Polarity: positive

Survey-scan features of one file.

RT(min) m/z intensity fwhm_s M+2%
16.28 319.307 3.8e1 3 -
16.28 337.338 3.8e1 6 -
16.28 646.639 2.7e1 6 -
16.28 182.195 2.2e1 5 -
16.28 635.618 2.0e1 6 -
16.28 136.025 1.6e1 6 -
16.28 101.970 6.1e0 5 -
16.29 139.990 4.4e1 7 -
16.29 526.537 2.3e1 5 -
16.29 310.309 2.0e1 6 -
16.29 575.552 1.9e1 5 -
16.29 623.641 1.9e1 4 -
16.29 157.089 1.4e1 5 -
16.29 661.660 1.2e1 4 -
16.29 611.638 1.2e1 4 -
16.29 472.490 6.1e0 5 -
16.29 564.556 3.9e1 6 -
16.29 630.603 2.9e1 5 -
16.29 522.494 2.1e1 6 -
16.29 692.701 2.1e1 6 -
16.29 149.022 1.4e1 5 -
16.29 521.484 1.2e1 9 -
16.29 721.598 9.1e0 5 -
16.29 519.467 9.1e0 2 -
16.30 622.624 4.8e1 3 -
16.30 596.600 3.3e1 6 -
16.30 496.480 2.1e1 6 -
16.30 510.503 2.1e1 4 -
16.30 643.601 2.0e1 8 -
16.30 655.590 1.4e1 4 -
16.31 566.565 4.4e1 16 -
16.31 664.668 2.7e1 5 -
16.32 582.599 3.5e1 5 -
16.32 676.671 2.4e1 7 -
16.32 223.987 2.1e1 3 -
16.32 658.628 2.0e1 4 -
16.32 482.454 1.5e1 5 -
16.32 286.912 9.1e0 6 -
16.33 139.993 3.8e1 14 -
16.33 511.511 1.3e1 3 -
16.34 636.641 3.1e1 5 -
16.34 540.549 2.6e1 5 -
16.34 591.569 2.3e1 6 -
16.34 215.129 2.1e1 6 -
16.34 626.201 8.1e0 3 -
16.35 608.607 4.3e1 5 -
16.35 663.477 9.1e0 5 -
16.35 284.300 8.1e0 5 -
16.35 143.962 3.2e1 19 -
16.35 588.551 2.6e1 5 -
16.35 406.326 2.6e1 7 -
16.35 112.517 1.8e1 9 -
16.35 645.605 1.8e1 7 -
16.35 543.470 9.1e0 3 -
16.35 640.675 8.8e0 3 -
16.36 618.598 4.3e1 15 -
16.36 650.653 2.4e1 4 -
16.36 136.023 1.3e1 6 -
16.36 142.994 1.0e1 6 -
16.36 881.624 9.3e0 3 -
16.36 173.078 8.1e0 5 -
16.37 243.887 3.0e1 5 -
16.37 632.610 2.9e1 5 -
16.37 593.579 2.4e1 12 -
16.37 630.596 2.3e1 11 -
16.37 609.627 2.2e1 6 -
16.37 587.549 1.3e1 6 -
16.37 665.648 1.3e1 5 -
16.37 236.175 7.1e0 5 -
16.38 273.173 2.6e1 8 -
16.38 666.691 1.7e1 5 -
16.38 105.956 1.6e1 10 -
16.38 223.991 1.6e1 3 -
16.38 535.509 1.5e1 4 -
16.38 141.956 1.1e1 4 -
16.38 124.089 9.1e0 4 -
16.38 530.452 8.1e0 5 -
16.39 594.601 4.7e1 12 -
16.39 592.588 4.5e1 9 -
16.39 610.634 3.4e1 10 -
16.39 646.629 3.0e1 4 -
16.39 648.647 2.7e1 4 -
16.39 628.571 2.6e1 5 -
16.39 549.514 2.3e1 9 -
16.39 506.469 1.6e1 5 -
16.39 584.500 1.5e1 4 -
16.39 478.431 6.1e0 4 -
16.40 606.593 3.9e1 5 -
16.40 622.635 3.0e1 5 -
16.40 662.661 2.8e1 18 -
16.40 624.634 2.6e1 4 -
16.40 575.529 2.0e1 4 -
16.40 655.578 1.4e1 4 -
16.40 627.548 1.4e1 5 -
16.40 508.503 1.4e1 4 -
16.40 512.526 1.2e1 5 -
16.40 526.538 2.5e1 5 -
16.40 577.559 2.3e1 5 -
16.40 560.508 2.1e1 4 -
16.40 589.543 2.0e1 4 -
16.40 186.986 1.9e1 9 -
16.40 659.640 1.5e1 5 -
16.40 710.650 1.2e1 5 -
16.41 579.560 2.6e1 3 -
16.41 678.679 2.5e1 3 -
16.41 487.368 1.4e1 3 -
16.42 624.208 3.6e1 8 -
16.42 628.578 2.2e1 5 -
16.42 510.504 1.9e1 6 -
16.42 521.488 1.4e1 6 -
16.42 142.990 9.9e0 3 -
16.42 625.514 7.1e0 5 -
16.43 538.537 2.7e1 4 -
16.43 766.715 1.4e1 8 -
16.44 182.195 2.6e1 5 -
16.44 513.410 7.1e0 5 -
16.45 597.622 1.4e1 4 -
16.45 149.022 1.3e1 3 -
16.45 525.535 1.2e1 3 -
16.45 684.631 1.2e1 3 -
16.45 768.685 6.1e0 2 -
16.46 103.959 3.1e1 26 -
16.46 102.124 2.6e1 6 -
16.46 581.572 2.0e1 4 -
16.46 637.653 1.9e1 9 -
16.46 453.792 1.4e1 7 -
16.46 585.513 1.3e1 5 -
16.46 497.497 7.1e0 4 -
16.46 610.625 2.3e1 4 -
16.46 711.601 7.1e0 4 -
16.47 184.985 3.5e1 3 -
16.47 568.572 3.1e1 6 -
16.47 590.564 3.0e1 11 -
16.47 643.602 1.8e1 4 -
16.47 642.593 1.8e1 5 -
16.47 589.557 1.2e1 3 -
16.48 157.087 1.2e1 4 -
16.48 487.376 1.2e1 3 -
16.48 705.738 1.0e1 3 -
16.49 588.545 2.3e1 4 -
16.49 522.498 2.1e1 7 -
16.49 508.486 1.3e1 5 -
16.49 112.522 1.1e1 8 -
16.50 562.537 2.6e1 8 -
16.50 704.714 2.3e1 3 -
16.50 625.213 1.1e1 3 -
16.50 145.956 9.1e0 6 -
16.50 746.777 9.0e0 5 -
16.50 493.457 7.2e0 3 -
16.51 648.650 2.6e1 3 -
16.51 250.184 1.7e1 6 -
16.51 521.473 1.5e1 5 -
16.51 552.551 3.5e1 5 -
16.51 102.129 3.4e1 19 -
16.51 646.627 2.8e1 7 -
16.51 142.998 8.0e0 3 -
16.51 478.473 6.1e0 3 -
16.52 331.224 1.1e1 4 -
16.52 520.496 1.1e1 4 -
16.52 745.598 1.0e1 4 -
16.53 646.617 3.0e1 4 -
16.53 301.152 1.4e1 6 -
16.53 663.470 1.1e1 4 -
16.53 129.992 7.8e0 7 -
16.54 618.599 3.1e1 7 -
16.54 608.612 3.0e1 4 -
16.54 184.989 2.6e1 6 -
16.54 688.671 1.6e1 4 -
16.54 702.698 1.1e1 5 -
16.54 514.530 1.0e1 5 -
16.54 173.080 9.1e0 5 -
16.55 619.596 2.4e1 3 -
16.55 674.655 2.0e1 7 -
16.55 157.083 1.3e1 5 -
16.55 547.500 1.2e1 7 -
16.55 556.578 1.2e1 5 -
16.56 609.608 2.5e1 6 -
16.56 565.540 2.4e1 5 -
16.56 136.024 1.3e1 7 -
16.56 684.663 1.2e1 4 -
16.57 732.722 1.1e1 4 -
16.57 393.299 1.0e1 4 -
16.57 579.567 2.3e1 7 -
16.57 560.512 1.4e1 2 -
16.57 668.600 1.1e1 3 -
16.57 484.496 1.0e1 6 -
16.57 509.511 7.1e0 5 -
16.58 566.565 3.4e1 9 -
16.58 604.583 3.3e1 9 -
16.58 597.627 1.7e1 4 -
16.58 655.592 1.1e1 4 -
16.59 608.608 3.5e1 8 -
16.59 273.169 2.9e1 4 -
16.59 540.556 2.3e1 6 -
16.59 399.307 1.9e1 4 -
16.59 614.575 1.8e1 3 -
16.59 659.631 1.1e1 5 -
16.59 111.521 1.1e1 4 -
16.59 228.194 9.8e0 7 -
16.60 620.614 3.6e1 23 -
